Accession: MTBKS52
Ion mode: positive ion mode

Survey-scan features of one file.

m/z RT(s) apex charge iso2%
105.038 264 4.0e1 - -
756.125 265 7.9e1 - -
1513.227 265 5.0e1 - -
771.137 265 6.1e1 - -
755.123 265 5.2e1 - -
1545.267 265 2.4e1 - -
518.178 265 1.5e1 - -
1464.155 266 4.6e1 - -
663.079 266 4.4e1 - -
1573.264 266 3.0e1 - -
1306.141 266 1.3e1 - -
625.719 266 5.4e1 - -
841.056 266 4.3e1 - -
1433.222 266 3.8e1 - -
819.123 267 6.3e1 1 -
624.105 267 5.5e1 - -
801.121 267 5.2e1 1 -
840.050 267 3.8e1 - -
340.034 267 2.5e1 - -
786.126 267 3.5e1 - -
468.207 268 4.8e1 - -
580.123 268 4.5e1 - -
577.114 268 3.2e1 - -
804.361 269 2.8e1 3 -
736.680 269 5.4e1 - -
130.970 269 3.8e1 - -
346.214 269 2.2e1 - -
611.111 270 4.9e1 - -
111.025 270 3.0e1 - -
186.956 270 2.4e1 - -
112.020 270 1.5e1 - -
339.048 270 1.9e1 - -
483.211 271 6.7e1 - -
177.052 271 1.3e1 - -
772.140 271 4.1e1 - -
536.189 271 2.4e1 - -
115.970 272 1.5e1 - -
682.085 273 7.0e1 - -
332.200 273 6.2e1 - -
705.068 273 3.6e1 - -
